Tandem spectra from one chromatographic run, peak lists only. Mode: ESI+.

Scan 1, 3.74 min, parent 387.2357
strong (>30%): 387.237
medium (5-30%): 179.029 229.902 236.921 241.087 328.059 364.918 368.283 371.121 377.077
weak (<5%): 327.075

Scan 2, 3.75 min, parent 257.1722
strong (>30%): 257.170
medium (5-30%): 131.001 163.036 164.040 167.024 181.119 209.940 211.149 216.993 233.070 238.981
weak (<5%): 239.132

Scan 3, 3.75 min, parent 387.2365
strong (>30%): 387.236
medium (5-30%): 145.029 177.054 249.084 285.067 296.898 302.942 308.979 320.984 332.924 359.072 384.654 385.268
weak (<5%): 209.041

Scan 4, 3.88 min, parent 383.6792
strong (>30%): 383.677
medium (5-30%): 197.095 287.144 295.035 313.129 360.677 368.677 374.670 375.171
weak (<5%): 185.065 298.147 322.139 361.166 370.145

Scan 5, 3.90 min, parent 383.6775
strong (>30%): 383.677
medium (5-30%): 360.672 361.685 368.683 369.682 374.672 375.170
weak (<5%): 183.075 223.967 249.052 256.088 287.172 298.142 366.163

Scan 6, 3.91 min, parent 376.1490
strong (>30%): 376.151
medium (5-30%): 160.112 261.252 367.145 368.671
weak (<5%): 131.069 142.061 244.070 253.076 267.065 280.949 309.168 312.123 318.079

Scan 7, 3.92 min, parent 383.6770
strong (>30%): 383.680
medium (5-30%): 158.016 198.064 207.102 259.950 270.100 277.050 304.112 348.158 360.679 374.669 375.174
weak (<5%): 318.663 332.913

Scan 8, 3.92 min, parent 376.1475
strong (>30%): 376.150
medium (5-30%): 130.060 149.092 170.056 218.085 240.108 244.121 267.977 271.050 274.968 335.189 362.157
weak (<5%): 131.065 158.010

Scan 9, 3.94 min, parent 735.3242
strong (>30%): 735.331
medium (5-30%): 127.086 227.086 282.159 357.130 376.148 378.143 402.187 561.256 611.282 690.165 707.300 708.331 728.370

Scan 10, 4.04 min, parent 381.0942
strong (>30%): 381.098
medium (5-30%): 112.992 144.061 147.112 203.933 226.950 263.003 283.968 348.087 352.918 364.971 366.079 367.078 370.897

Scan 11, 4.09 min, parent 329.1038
strong (>30%): 329.106
medium (5-30%): 132.983 143.002 164.918 229.125 271.063 271.091 280.930 283.061 285.074 286.077 296.069 299.051 313.089

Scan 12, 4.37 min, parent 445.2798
strong (>30%): 445.275
medium (5-30%): 84.077 169.083 184.904 192.960 261.864 343.987 345.983 355.827 378.677 380.903 397.136 398.071 443.135

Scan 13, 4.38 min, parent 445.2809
strong (>30%): 87.972 185.093 200.011 212.844 222.136 255.141 259.136 260.963 269.118 309.103 346.077 360.993 374.053 378.817

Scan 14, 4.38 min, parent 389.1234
strong (>30%): 359.076 389.126
medium (5-30%): 151.073 177.058 191.030 197.006 224.138 244.080 329.027 341.052 360.095 367.974 371.234 374.090

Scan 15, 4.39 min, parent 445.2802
strong (>30%): 445.283
medium (5-30%): 133.008 149.008 194.957 212.871 261.058 278.975 280.884 290.944 294.107 345.089 392.025 398.858 400.830

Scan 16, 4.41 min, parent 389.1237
strong (>30%): 359.080 389.126
medium (5-30%): 169.017 374.095
weak (<5%): 77.001 219.023 247.049 254.055 273.908 285.147 338.875 354.030 361.096 367.943

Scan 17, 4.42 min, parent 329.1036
strong (>30%): 329.107
medium (5-30%): 154.024 224.917 248.034 254.028 264.149 268.073 273.133 285.091 291.095 296.065 314.080 325.020

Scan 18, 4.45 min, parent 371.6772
strong (>30%): 371.676
medium (5-30%): 168.112 253.988 264.116 271.120 292.130 318.128 328.149 330.151 335.675 340.350 340.656 349.663 363.177

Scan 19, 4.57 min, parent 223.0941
strong (>30%): 223.091
medium (5-30%): 108.954 117.086 141.957 155.030 159.970 177.000
weak (<5%): 195.007

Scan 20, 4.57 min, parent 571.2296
strong (>30%): 159.116 323.173 571.230
medium (5-30%): 117.066 147.053 177.128 305.168 324.180
weak (<5%): 99.042 160.115 185.127 267.138 371.453 569.302

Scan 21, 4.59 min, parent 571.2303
strong (>30%): 571.229
medium (5-30%): 117.067 147.054 159.116 177.125 323.176 324.181 526.513 569.296
weak (<5%): 109.025 115.055 160.112 323.137 371.143

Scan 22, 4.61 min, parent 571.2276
strong (>30%): 571.230
medium (5-30%): 177.122 323.171 517.184 526.509 527.008 569.306
weak (<5%): 317.060 363.984 382.827 433.108 472.964 528.183 528.503

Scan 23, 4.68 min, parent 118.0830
strong (>30%): 118.083
medium (5-30%): 77.025 89.935 91.526

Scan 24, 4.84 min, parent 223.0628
strong (>30%): 223.063
medium (5-30%): 106.028 155.971 163.045 183.000 200.967 205.004 208.034 209.004

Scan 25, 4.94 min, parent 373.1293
strong (>30%): 211.062 373.133
medium (5-30%): 167.034 196.036 312.104 340.083 343.079 355.075
weak (<5%): 195.022 228.285 328.055 337.118 339.083 359.127

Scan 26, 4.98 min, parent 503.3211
strong (>30%): 503.324
medium (5-30%): 175.129 177.008 246.993 299.943 336.156 364.956 392.873 404.846 430.906 458.195 483.351 495.115
weak (<5%): 400.005

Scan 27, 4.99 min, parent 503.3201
strong (>30%): 503.321
medium (5-30%): 161.048 169.018 188.100 276.909 285.924 324.964 344.840 377.919 429.929 431.444 437.081 462.969 486.364

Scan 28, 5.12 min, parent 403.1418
strong (>30%): 403.143
medium (5-30%): 193.102 241.066 244.939 259.057 293.021 330.068 342.063 342.929 345.094 346.131 369.084 373.085 387.107

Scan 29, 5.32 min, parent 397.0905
strong (>30%): 397.093
medium (5-30%): 87.072 143.004 145.022 145.137 166.089 223.132 279.140 286.972 296.989 307.107 309.120 375.032 378.422

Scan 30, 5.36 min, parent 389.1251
strong (>30%): 389.127
medium (5-30%): 271.059 273.036 301.076 313.074 313.206 331.087 346.092 354.044 356.086 357.091 359.070 373.122 373.146

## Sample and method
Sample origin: Citrus sinensis
Acquired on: maXis 4G
Extract: ethanol (100%)
Material: leaf
Study: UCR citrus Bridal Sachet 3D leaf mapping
